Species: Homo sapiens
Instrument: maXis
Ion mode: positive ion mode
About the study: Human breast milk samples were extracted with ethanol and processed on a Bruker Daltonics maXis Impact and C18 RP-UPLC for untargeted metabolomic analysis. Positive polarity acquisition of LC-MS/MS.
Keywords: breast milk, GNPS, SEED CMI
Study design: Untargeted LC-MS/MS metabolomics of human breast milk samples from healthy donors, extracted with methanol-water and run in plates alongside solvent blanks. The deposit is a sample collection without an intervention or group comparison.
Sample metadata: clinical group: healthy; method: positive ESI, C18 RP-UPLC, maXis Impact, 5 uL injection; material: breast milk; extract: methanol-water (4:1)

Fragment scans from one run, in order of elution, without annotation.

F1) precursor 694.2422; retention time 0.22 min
# m/e	I(rel)
425.1120	0.04
407.1046	0.03
383.1017	0.04
365.0926	0.06
355.1078	0.18
354.1081	1.00
347.0815	0.04
346.1029	0.06
345.1029	0.31
336.0970	0.08
305.0715	0.13
274.0814	0.02
273.0805	0.14
265.0728	0.04
264.0753	0.21
263.0617	0.02
256.0719	0.02
255.0706	0.13
245.0495	0.03
192.0563	0.03
183.0486	0.05
174.0452	0.03
127.0397	0.02

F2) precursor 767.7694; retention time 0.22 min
# m/e	I(rel)
622.0285	0.08
603.1445	0.05
483.1036	0.11
428.1337	0.09
427.1364	0.35
427.0739	0.07
427.0322	0.08
426.1281	0.04
419.1598	0.03
407.1071	0.05
362.0980	0.05
355.1065	0.17
354.1069	1.00
346.1071	0.08
345.0997	0.15
336.1017	0.11
321.0564	0.14
305.0721	0.08
280.0919	0.10
279.0411	0.07
265.0706	0.05
264.0728	0.09
261.0338	0.03
256.0787	0.12
255.0897	0.04
245.0708	0.03
174.0419	0.04
127.0427	0.05

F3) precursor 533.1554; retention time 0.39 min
# m/e	I(rel)
381.0714	0.05
363.0961	0.09
362.0967	1.00
354.0938	0.04
353.0910	0.43
344.0833	0.15
333.0508	0.03
332.0807	0.02
323.0781	0.05
321.0485	0.15
282.0758	0.02
281.0703	0.30
279.0383	0.10
272.0652	0.46
263.0594	0.22
261.0274	0.07
251.0588	0.04
242.0532	0.04
219.0192	0.02
200.0443	0.20
191.0392	0.32
182.0324	0.19
170.0335	0.04
161.0286	0.05
97.0286	0.03

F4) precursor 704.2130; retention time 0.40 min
# m/e	I(rel)
366.1086	0.06
365.1055	1.00
363.0973	0.03
362.0964	0.37
353.0912	0.06
343.1235	0.02
325.1130	0.06
272.0649	0.03
163.0597	0.13
145.0496	0.05

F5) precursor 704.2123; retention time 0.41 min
# m/e	I(rel)
366.1089	0.06
365.1051	1.00
363.1004	0.03
362.0968	0.34
353.0916	0.05
325.1119	0.05
281.0701	0.02
272.0653	0.03
163.0601	0.14
145.0496	0.05

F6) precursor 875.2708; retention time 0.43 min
# m/e	I(rel)
533.6558	0.06
533.1553	0.12
364.0938	0.03
363.0991	0.08
362.0968	1.00
353.0907	0.04

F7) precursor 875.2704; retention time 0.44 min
# m/e	I(rel)
533.6536	0.05
533.1512	0.14
364.0966	0.02
363.0993	0.11
362.0971	1.00
353.0922	0.04

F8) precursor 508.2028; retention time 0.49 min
# m/e	I(rel)
365.1011	0.03
167.0905	0.05
166.0861	0.62
149.0594	0.06
145.0495	0.02
131.0487	0.06
121.0846	0.12
120.0806	1.00
103.0536	0.04

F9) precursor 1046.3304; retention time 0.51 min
# m/e	I(rel)
534.1566	0.07
533.6575	0.16
533.1555	0.44
365.1059	0.13
364.0992	0.03
363.0990	0.09
362.0972	1.00
343.1234	0.03
325.1140	0.05
163.0605	0.06

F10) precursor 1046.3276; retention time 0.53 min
# m/e	I(rel)
534.6613	0.03
534.1598	0.08
533.6572	0.12
533.1556	0.34
365.1050	0.11
363.0986	0.12
362.0970	1.00
343.1236	0.03
325.1136	0.07
163.0596	0.04

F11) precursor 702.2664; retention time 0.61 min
# m/e	I(rel)
365.1038	0.13
363.0992	0.06
362.0953	1.00
353.0904	0.17
344.0897	0.03
343.1252	0.05
332.0982	0.03
326.1129	0.03
325.1119	0.18
321.0482	0.03
281.0681	0.04
272.0654	0.10
263.0551	0.03
200.0450	0.04
191.0385	0.03
163.0598	0.46
145.0494	0.18
127.0416	0.02
91.0404	0.02

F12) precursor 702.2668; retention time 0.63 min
# m/e	I(rel)
365.1076	0.18
363.0982	0.09
362.0971	1.00
353.0904	0.14
344.0915	0.04
343.1259	0.04
325.1123	0.11
321.0491	0.03
281.0700	0.08
272.0664	0.08
263.0591	0.06
163.0603	0.31
145.0498	0.11
127.0387	0.05
91.0395	0.03

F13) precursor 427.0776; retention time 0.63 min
# m/e	I(rel)
358.0294	0.05
344.0751	0.05
321.0409	0.10
297.0497	0.09
281.0472	0.06
279.0403	1.00
274.0104	0.06
263.0523	0.09
261.0291	0.47
237.0329	0.09
213.0077	0.11
209.0356	0.07
203.0304	0.12
201.0059	0.23
200.0547	0.08
189.0104	0.13
187.0125	0.05
185.0141	0.05
184.0016	0.05
182.0315	0.10
177.0054	0.14
170.9957	0.14
170.1923	0.07
143.0006	0.08
126.9741	0.05
124.9903	0.11
122.9768	0.06
116.9908	0.06

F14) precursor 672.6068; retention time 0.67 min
# m/e	I(rel)
622.0234	0.22
483.1023	0.07
381.0641	0.07
363.0997	0.11
363.0521	0.05
362.0952	1.00
355.0895	0.06
354.0924	0.06
353.0918	0.34
348.0161	0.05
344.0907	0.17
323.0850	0.07
321.0602	0.05
314.0775	0.05
302.0768	0.05
281.0642	0.10
279.0390	0.16
272.0630	0.23
263.0567	0.25
261.0227	0.08
242.0577	0.07
209.0501	0.06
200.0372	0.08
191.0380	0.18
184.0781	0.08
182.0359	0.10
161.0304	0.05
145.0468	0.07

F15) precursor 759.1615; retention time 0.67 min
# m/e	I(rel)
759.1604	0.07
607.1375	0.07
604.1430	0.09
603.1461	0.65
552.6243	0.05
549.5676	0.06
544.0706	0.05
485.1039	0.10
484.1065	0.14
483.1060	1.00
481.4650	0.06
479.0413	0.06
456.0078	0.06
441.0915	0.09
437.0485	0.27
435.0550	0.63
419.0427	0.11
417.0531	0.16
415.2661	0.06
396.9332	0.09
393.0645	0.11
363.0936	0.14
362.0872	0.14
353.0927	0.06
321.0482	0.57
279.0425	0.31
271.0107	0.06
261.0269	0.37

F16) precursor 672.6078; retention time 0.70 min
# m/e	I(rel)
622.0377	0.11
520.0342	0.05
425.9872	0.06
365.1131	0.10
363.0981	0.11
362.0956	1.00
353.0903	0.41
349.6747	0.05
347.0182	0.05
344.0862	0.17
333.0437	0.06
323.0836	0.09
321.0517	0.14
281.0669	0.21
279.0375	0.10
273.0636	0.07
272.0692	0.25
263.0629	0.31
262.9230	0.05
261.0302	0.05
256.1055	0.05
219.0167	0.12
209.0440	0.08
200.0443	0.09
191.0392	0.17
182.0310	0.14
170.0256	0.06
127.0404	0.06

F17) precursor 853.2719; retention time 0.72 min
# m/e	I(rel)
694.1077	0.04
678.0098	0.04
622.0360	0.09
561.5107	0.05
513.2264	0.06
513.1666	0.08
512.1840	0.18
511.1635	1.00
478.0253	0.04
460.5019	0.05
458.9814	0.05
448.5179	0.04
399.4838	0.05
394.0773	0.05
366.1377	0.09
365.1085	0.19
354.1020	0.05
344.0023	0.05
338.0998	0.05
325.0522	0.05
321.0574	0.04
205.0869	0.04
204.0896	0.17
186.0730	0.15
168.0650	0.17
166.0691	0.04
138.0544	0.05
126.0535	0.05

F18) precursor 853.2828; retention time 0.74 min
# m/e	I(rel)
752.2419	0.06
666.1448	0.06
585.0009	0.06
575.2404	0.07
521.0870	0.06
513.2095	0.06
513.1667	0.15
512.1702	0.26
511.1642	1.00
479.0285	0.06
462.0354	0.05
459.5437	0.05
435.1129	0.05
425.0037	0.08
386.9854	0.05
374.1092	0.06
366.1415	0.21
365.1106	0.25
350.1432	0.10
327.1015	0.07
279.0374	0.10
261.0313	0.06
235.1034	0.06
234.0698	0.06
232.0445	0.06
204.0828	0.26
138.0556	0.06
85.0450	0.08

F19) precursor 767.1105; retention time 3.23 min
# m/e	I(rel)
696.3610	0.10
694.2897	0.09
678.3513	0.10
622.0396	0.13
576.2612	0.20
575.9297	0.13
513.2947	0.16
512.2929	0.54
484.3032	0.12
482.7309	0.15
448.2221	0.16
427.7977	0.10
404.7031	0.21
404.2130	0.14
398.2480	0.25
356.1469	0.14
340.1911	0.19
339.6851	0.30
331.1738	0.12
317.1723	0.13
286.0963	0.10
272.1376	0.15
242.1926	0.11
217.0802	0.10
211.1430	0.27
199.0726	0.14
185.1547	0.13
183.1482	1.00

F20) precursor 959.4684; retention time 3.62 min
# m/e	I(rel)
888.4171	0.03
887.9172	0.03
880.4501	0.03
859.1527	0.03
858.8977	0.11
858.6459	0.04
858.4008	0.07
830.3938	0.06
809.8704	0.04
805.1359	0.04
729.3444	0.04
680.3220	0.04
644.0192	0.03
385.2419	0.04
364.7110	0.03
288.1794	0.04
287.1769	0.20
286.1760	1.00
211.1474	0.16
190.1222	0.03
189.1235	0.07
184.1514	0.05
183.1503	0.27
171.1137	0.05
143.1180	0.07
129.0672	0.03
124.1203	0.03
86.0977	0.04

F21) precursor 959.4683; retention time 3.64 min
# m/e	I(rel)
912.4618	0.03
888.4244	0.05
859.9028	0.03
859.4388	0.03
859.1600	0.06
858.9039	0.03
858.6511	0.03
858.4093	0.06
830.3749	0.03
820.9999	0.03
804.8789	0.03
788.3787	0.05
783.0491	0.03
766.3004	0.03
635.2899	0.03
484.2724	0.03
476.8926	0.03
440.7359	0.03
385.2471	0.04
369.1438	0.03
288.1767	0.06
287.1816	0.15
286.1768	1.00
228.1244	0.03
217.0828	0.05
211.1440	0.36
189.1290	0.03
183.1504	0.14

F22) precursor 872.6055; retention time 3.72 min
# m/e	I(rel)
855.0435	0.11
854.9069	0.07
845.8759	0.07
777.3912	0.07
754.5351	0.07
647.2606	0.06
632.3367	0.07
597.8802	0.07
454.7368	0.06
428.7398	0.07
309.1341	0.06
287.1740	0.14
286.1762	1.00
244.0884	0.07
227.0736	0.09
211.1556	0.08
210.1276	0.07
189.1252	0.10
185.1386	0.07
184.1494	0.12
183.1452	0.13
157.1323	0.37
139.1194	0.06
129.1241	0.08
129.1037	0.21
115.0849	0.07
101.0691	0.08
86.0960	0.09

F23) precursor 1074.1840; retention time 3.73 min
# m/e	I(rel)
1074.1919	0.05
1070.4805	0.06
1034.8235	0.04
1011.1553	0.04
979.7945	0.05
979.4703	0.11
979.1263	0.14
978.8039	0.08
939.7574	0.05
902.0784	0.05
896.7242	0.04
893.0894	0.03
846.3524	0.04
846.0378	0.08
840.1277	0.05
812.3574	0.04
769.3364	0.07
644.0146	0.04
385.2424	0.10
365.1031	0.04
288.1808	0.07
287.1754	0.08
286.1758	1.00
244.0952	0.05
211.1420	0.22
189.1266	0.08
183.1498	0.16
86.0938	0.04

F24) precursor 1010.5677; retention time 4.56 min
# m/e	I(rel)
862.4726	0.37
740.3740	0.33
735.4738	0.26
729.4161	0.58
691.3472	0.24
679.4114	0.32
666.3602	0.29
622.3948	0.55
572.8329	0.55
572.3268	0.55
509.3082	0.80
448.2294	0.39
426.2348	0.49
396.2229	0.69
365.2039	0.31
325.1852	1.00
298.1755	0.62
282.1823	0.26
280.1639	0.59
252.1080	0.27
230.1122	0.35
211.1462	0.26
205.1197	0.56
197.1300	0.74
183.1477	0.43
169.1337	0.91
143.1172	0.28
136.0742	0.40

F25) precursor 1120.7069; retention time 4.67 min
# m/e	I(rel)
1088.5170	0.24
1038.0515	0.32
1037.5552	0.23
889.5428	0.21
816.6511	0.25
776.4570	0.27
683.3795	0.23
578.2949	0.23
567.3362	0.21
566.3245	0.47
523.3130	0.20
480.3162	0.24
473.2398	0.54
453.2502	0.30
425.2492	0.24
410.2400	0.43
367.2357	0.33
340.1843	0.31
318.1497	0.24
282.1803	0.28
268.1633	0.38
261.1223	0.31
233.1268	0.28
226.1196	1.00
217.1387	0.28
211.1436	0.64
183.1489	0.81
169.0956	0.22

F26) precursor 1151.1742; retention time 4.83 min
# m/e	I(rel)
942.4921	0.32
889.5488	0.29
788.4371	0.23
682.3707	0.31
677.3918	0.25
636.2993	0.22
584.8116	0.36
584.3088	0.68
578.2963	0.32
566.3282	0.34
473.2405	0.40
453.2462	0.58
437.2162	0.30
410.2428	0.66
367.2323	0.33
344.1963	0.22
340.1610	0.45
318.1459	0.46
282.1793	0.32
268.1667	0.52
245.1288	0.46
244.1672	0.28
226.1177	1.00
217.1342	0.23
211.1431	0.74
198.1213	0.25
183.1501	0.55
169.0971	0.31

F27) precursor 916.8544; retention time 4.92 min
# m/e	I(rel)
906.4910	0.12
904.6959	0.20
904.2919	0.13
728.9313	0.14
697.3560	0.16
598.3037	0.15
581.2868	0.14
550.3255	0.12
511.2923	0.13
507.2138	0.13
465.2085	0.14
453.2563	0.13
422.2361	0.15
408.2563	0.19
354.1762	0.17
327.1707	0.16
324.2252	0.15
323.1752	0.29
309.1547	0.17
230.1145	0.13
226.1540	0.19
226.1190	1.00
211.1427	0.51
200.1426	0.12
198.1242	0.28
183.1496	0.50
169.1416	0.12
129.0992	0.12

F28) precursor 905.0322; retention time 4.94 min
# m/e	I(rel)
812.4428	0.11
716.3511	0.11
697.3752	0.14
624.3813	0.13
598.3052	0.13
578.2964	0.14
473.2391	0.11
436.2574	0.15
367.2334	0.10
354.1766	0.20
339.2023	0.17
327.1610	0.13
324.2222	0.12
323.1740	0.23
282.1830	0.16
245.1293	0.11
227.1040	0.18
226.1555	0.13
226.1188	1.00
211.1438	0.35
204.0892	0.18
198.1247	0.25
183.1462	0.43
169.1333	0.14
136.0753	0.15
129.1014	0.12
110.0703	0.12
101.0687	0.11

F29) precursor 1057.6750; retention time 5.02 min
# m/e	I(rel)
905.5103	0.10
624.3686	0.18
598.2996	0.20
470.2377	0.10
453.2428	0.14
436.2566	0.19
421.2805	0.10
410.2394	0.13
354.1757	0.12
340.1838	0.10
340.1637	0.11
339.2033	0.11
327.1668	0.11
324.2348	0.08
324.1812	0.11
323.1716	0.23
282.1779	0.08
268.1655	0.10
227.1236	0.10
226.1183	1.00
217.1311	0.13
211.1457	0.48
198.1233	0.19
183.1485	0.36
169.1332	0.15
136.0751	0.12
115.0881	0.16
101.0722	0.08

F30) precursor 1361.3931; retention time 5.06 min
# m/e	I(rel)
1143.6475	0.42
1143.5980	0.24
785.4314	0.19
697.3593	0.25
625.3690	0.22
624.3724	0.38
598.3089	0.17
572.3316	0.18
566.3264	0.18
507.2193	0.19
480.3178	0.43
453.2505	0.29
436.2567	0.67
426.2388	0.21
410.2365	0.54
379.2082	0.22
367.2317	0.49
340.1574	0.24
327.1730	0.22
323.1726	0.41
318.1483	0.24
268.1672	0.59
245.1325	0.19
226.1155	1.00
211.1432	0.50
198.1253	0.21
183.1509	0.54
136.0755	0.20

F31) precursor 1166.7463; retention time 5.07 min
# m/e	I(rel)
1143.6500	0.28
1060.6183	0.18
1059.6312	0.30
1016.5842	0.19
1016.0767	0.23
1015.8231	0.22
893.4943	0.18
753.4429	0.18
697.3662	0.19
640.8799	0.22
640.3782	0.41
624.3712	0.27
598.2993	0.29
511.2878	0.29
470.2422	0.30
440.2545	0.18
437.2547	0.21
436.2537	0.44
354.1766	0.31
339.2021	0.25
327.1616	0.28
323.1710	0.35
309.1559	0.17
226.1533	0.17
226.1186	1.00
211.1441	0.52
198.1244	0.22
183.1483	0.68

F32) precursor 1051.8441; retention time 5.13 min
# m/e	I(rel)
862.4740	0.18
697.3707	0.18
624.3685	0.27
598.3015	0.20
572.3282	0.14
511.2918	0.25
470.2421	0.16
453.2485	0.14
436.2561	0.35
426.2354	0.13
388.1667	0.13
354.1737	0.26
327.1649	0.20
323.1740	0.25
257.1244	0.14
231.1167	0.15
226.1188	1.00
212.1427	0.14
211.1430	0.46
205.1173	0.13
203.1229	0.41
198.1265	0.28
197.1274	0.22
184.1531	0.13
183.1486	0.52
169.1321	0.22
155.1185	0.16
115.0876	0.15

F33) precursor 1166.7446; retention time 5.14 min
# m/e	I(rel)
1143.6624	0.18
1059.6117	0.23
955.5420	0.15
947.5317	0.18
903.0034	0.15
862.4793	0.20
753.4449	0.17
697.3724	0.17
640.8774	0.17
640.3885	0.16
624.3673	0.38
598.3021	0.24
511.2850	0.27
453.2467	0.15
437.2594	0.15
436.2562	0.62
408.2599	0.25
354.1762	0.24
327.1635	0.38
323.1718	0.30
226.1505	0.20
226.1180	1.00
212.1451	0.17
211.1435	0.50
198.1238	0.25
183.1500	0.60
169.1303	0.16
115.0874	0.15

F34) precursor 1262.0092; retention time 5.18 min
# m/e	I(rel)
1144.6620	0.19
1143.6522	0.22
1059.6243	0.18
946.5410	0.18
863.4857	0.18
624.3738	0.17
606.3613	0.16
598.3145	0.26
511.2776	0.17
487.2746	0.20
470.2357	0.20
453.2510	0.16
452.2863	0.14
438.3103	0.18
436.2500	0.37
354.1758	0.21
327.1650	0.27
323.1744	0.31
309.1565	0.16
227.1191	0.21
226.1510	0.14
226.1175	1.00
211.1419	0.37
203.1181	0.30
197.1266	0.24
183.1482	0.45
155.1154	0.17
110.0711	0.15

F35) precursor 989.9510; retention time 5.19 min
# m/e	I(rel)
697.3791	0.16
640.8873	0.14
640.3700	0.18
624.3678	0.17
598.3061	0.17
574.8337	0.13
572.3257	0.16
511.2843	0.16
507.2237	0.24
470.2410	0.14
453.2464	0.14
436.2546	0.31
426.2402	0.12
397.2257	0.12
354.1752	0.20
340.1646	0.16
327.1669	0.11
325.1863	0.12
323.1696	0.33
309.1541	0.13
226.1552	0.18
226.1190	1.00
217.1327	0.15
211.1421	0.35
198.1247	0.24
184.1537	0.11
183.1485	0.45
169.1350	0.18

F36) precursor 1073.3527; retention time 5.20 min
# m/e	I(rel)
862.4775	0.21
729.3942	0.13
640.3691	0.20
624.3735	0.16
598.2979	0.15
572.8471	0.14
572.3305	0.20
511.2899	0.29
487.2740	0.19
470.2433	0.15
453.2519	0.20
439.2604	0.13
436.2533	0.28
426.2397	0.23
408.2583	0.24
388.1746	0.13
354.1759	0.21
339.2329	0.13
327.1660	0.17
325.1881	0.16
323.1739	0.28
226.1562	0.15
226.1190	1.00
217.1340	0.15
211.1421	0.39
183.1468	0.35
110.0715	0.23
101.0710	0.15

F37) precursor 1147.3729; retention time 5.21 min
# m/e	I(rel)
1143.6641	0.16
1060.6302	0.13
1059.6211	0.22
729.4011	0.14
697.3661	0.14
624.3669	0.13
598.2996	0.27
511.2874	0.23
470.2432	0.13
436.2520	0.41
354.1755	0.15
327.1654	0.22
323.1725	0.20
309.1566	0.13
257.1289	0.13
231.1152	0.14
227.1229	0.17
226.1535	0.17
226.1182	1.00
211.1445	0.37
203.1215	0.47
198.1247	0.17
197.1265	0.16
183.1491	0.43
169.1332	0.17
155.1177	0.25
110.0709	0.15
101.0726	0.16

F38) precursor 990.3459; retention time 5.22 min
# m/e	I(rel)
862.4827	0.23
753.4316	0.20
640.8733	0.22
640.3837	0.24
624.3727	0.33
552.3217	0.18
470.2433	0.17
453.2479	0.20
448.2347	0.19
444.2444	0.18
436.2530	0.39
359.2140	0.18
355.1747	0.18
354.1735	0.28
339.2001	0.22
327.1687	0.25
323.1729	0.52
261.1264	0.16
226.1519	0.28
226.1173	1.00
217.1335	0.20
211.1433	0.35
200.1401	0.22
198.1245	0.37
183.1485	0.93
169.1341	0.36
129.1001	0.21
115.0856	0.19

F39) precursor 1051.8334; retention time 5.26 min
# m/e	I(rel)
697.3597	0.14
625.3758	0.13
598.2983	0.14
511.2856	0.14
507.2335	0.13
448.2437	0.12
440.2451	0.12
437.2539	0.13
436.2555	0.23
388.1708	0.16
354.1802	0.16
340.1584	0.12
327.1639	0.16
325.1885	0.14
323.1770	0.18
318.1451	0.13
282.1826	0.23
257.1246	0.15
226.1192	1.00
212.1414	0.15
211.1427	0.23
205.1175	0.13
203.1207	0.17
198.1242	0.12
197.1277	0.18
183.1487	0.41
169.1317	0.15
101.0703	0.16

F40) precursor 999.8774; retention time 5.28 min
# m/e	I(rel)
946.5284	0.16
863.4818	0.16
729.3933	0.17
624.3901	0.18
598.3091	0.19
470.2465	0.27
440.2584	0.16
436.2540	0.31
420.2318	0.19
408.2589	0.25
381.2099	0.17
356.1883	0.20
354.1745	0.43
339.2012	0.27
327.1656	0.21
323.1692	0.25
309.1486	0.16
294.1805	0.17
268.1256	0.20
227.1102	0.21
226.1184	1.00
211.1432	0.78
197.1264	0.24
184.1520	0.23
183.1498	0.63
159.0914	0.18
115.0856	0.17
110.0703	0.30

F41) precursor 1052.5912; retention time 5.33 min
# m/e	I(rel)
729.3917	0.12
697.3646	0.11
604.8228	0.12
579.3297	0.12
566.3349	0.14
470.2393	0.18
459.2325	0.12
453.2426	0.16
440.2448	0.11
436.2599	0.23
410.2372	0.14
367.2383	0.19
354.1802	0.16
327.1586	0.12
323.1740	0.37
318.1447	0.14
310.2049	0.12
310.1603	0.11
305.1605	0.11
294.1831	0.12
282.1829	0.17
242.1465	0.11
226.1215	1.00
211.1433	0.29
205.1219	0.16
198.1231	0.14
197.1273	0.13
183.1512	0.33

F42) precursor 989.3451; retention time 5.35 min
# m/e	I(rel)
729.4126	0.15
721.4228	0.14
640.3752	0.26
624.3752	0.24
568.8194	0.16
511.2955	0.22
507.2182	0.15
436.2616	0.27
354.1816	0.40
339.2021	0.31
327.1685	0.46
323.1736	0.47
309.1554	0.17
305.1552	0.14
294.1809	0.17
261.1197	0.16
245.1264	0.15
240.0961	0.20
226.1518	0.17
226.1168	1.00
217.1384	0.18
211.1449	0.32
198.1230	0.15
184.1512	0.21
183.1517	0.16
159.0891	0.16
110.0704	0.16
84.0432	0.16

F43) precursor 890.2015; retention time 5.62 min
# m/e	I(rel)
817.0215	0.09
793.1658	0.08
777.4579	0.07
717.3513	0.07
645.0189	0.14
644.0094	1.00
622.0287	0.15
615.3260	0.08
608.8246	0.08
590.0498	0.08
578.3047	0.08
575.0917	0.10
564.2827	0.09
563.6418	0.08
563.3062	0.12
519.5297	0.09
483.0077	0.08
471.9510	0.07
283.1513	0.09
271.1766	0.14
270.1805	0.23
269.2130	0.08
269.1747	0.96
258.1362	0.07
242.0816	0.08
226.1537	0.08
198.1266	0.09
101.0721	0.08

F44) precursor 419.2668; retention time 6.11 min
# m/e	I(rel)
419.2701	0.05
401.2542	0.02
283.1429	0.10
267.1375	0.03
266.1367	0.09
265.1317	1.00
248.1218	0.05
247.1212	0.51
229.1104	0.15
212.1084	0.04
211.1002	0.16

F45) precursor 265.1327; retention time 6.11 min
# m/e	I(rel)
265.1311	1.00
249.1526	0.02
249.1154	0.02
248.1236	0.10
247.1854	0.03
247.1204	0.58
247.0887	0.02
247.0036	0.02
235.0616	0.02
230.1136	0.07
229.1092	0.22
220.9264	0.02
212.1029	0.03
211.0986	0.24
184.0894	0.02
161.0110	0.02
144.9879	0.03
141.0292	0.02
111.0187	0.02

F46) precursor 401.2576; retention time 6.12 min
# m/e	I(rel)
394.9627	0.03
385.2772	0.04
375.0226	0.03
349.2552	0.03
339.0568	0.03
309.1739	0.03
288.1565	0.03
284.1515	0.03
283.1427	0.10
281.0964	0.04
273.0571	0.03
268.1399	0.03
266.1346	0.05
265.2047	0.03
265.1325	1.00
249.1547	0.05
249.0786	0.03
248.9497	0.03
248.1270	0.05
247.1213	0.65
230.1123	0.03
229.1118	0.16
211.0977	0.15
206.0484	0.04
191.9608	0.03
144.9980	0.03
95.0104	0.03
84.9645	0.03

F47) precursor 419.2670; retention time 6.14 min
# m/e	I(rel)
419.2715	0.04
383.2443	0.04
362.9256	0.04
359.0610	0.04
357.1480	0.04
344.0624	0.04
330.0103	0.05
326.9780	0.04
307.1491	0.04
283.1411	0.13
281.9824	0.04
267.1323	0.05
266.1298	0.11
265.1323	1.00
247.1211	0.58
238.0630	0.04
234.9925	0.06
230.1259	0.04
229.1119	0.24
226.0288	0.04
211.1038	0.07
210.8936	0.05
197.0091	0.04
174.0974	0.04
167.0204	0.05
148.9000	0.05
116.9621	0.05
112.9915	0.04

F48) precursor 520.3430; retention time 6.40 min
# m/e	I(rel)
520.3428	0.15
460.1402	0.05
447.1386	0.05
436.2426	0.05
427.8814	0.09
415.1628	0.05
337.2709	0.08
313.2751	0.13
306.9056	0.05
286.9975	0.05
279.0522	0.05
276.1549	0.05
275.1540	0.06
247.1162	0.05
246.9840	0.05
244.9128	0.05
226.0582	0.06
186.0784	0.05
185.0742	0.06
184.0739	1.00
173.1344	0.06
146.9790	0.06
145.0638	0.05
124.9968	0.08
112.9887	0.07
106.1118	0.05
104.1070	0.08
103.0915	0.05

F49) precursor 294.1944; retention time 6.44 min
# m/e	I(rel)
276.1523	0.09
275.1522	1.00
258.1409	0.11
257.1417	0.27
256.0255	0.05
252.1597	0.05
239.1315	0.19
231.0964	0.05
206.9503	0.04
195.0943	0.05
183.1716	0.13
177.0604	0.05
167.0225	0.54
161.0144	0.06
150.0554	0.05
149.0119	0.52
135.9641	0.05
134.9975	0.09
131.0027	0.34
112.0303	0.14
109.1006	0.07
100.9753	0.05
98.9710	0.04

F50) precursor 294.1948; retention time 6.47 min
# m/e	I(rel)
277.2225	0.06
276.1503	0.05
275.1539	1.00
258.1686	0.06
257.1380	0.20
239.1287	0.07
236.8801	0.05
223.0467	0.15
215.0565	0.07
212.1174	0.06
207.0789	0.06
206.1037	0.06
198.0670	0.07
194.9598	0.05
190.9598	0.11
179.0174	0.06
175.0248	0.07
168.0243	0.11
167.0233	0.22
164.1126	0.07
149.1340	0.05
149.0126	0.37
131.0025	0.13
119.0595	0.06
115.0073	0.07
112.9944	0.08
112.0267	0.07
82.9838	0.06

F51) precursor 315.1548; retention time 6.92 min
# m/e	I(rel)
311.1716	0.06
309.1364	0.05
294.1647	0.03
293.3520	0.03
293.1635	0.39
291.1283	0.08
283.9666	0.03
276.1562	0.08
275.1530	1.00
273.1209	0.04
272.9804	0.03
271.0978	0.09
269.0829	0.05
267.1468	0.03
257.1439	0.29
255.1041	0.03
251.0709	0.03
245.1506	0.03
239.1363	0.17
233.1117	0.03
222.0510	0.02
219.1723	0.02
178.9765	0.03
169.0510	0.02
151.9318	0.02
149.0597	0.04
133.9709	0.04
89.9390	0.04
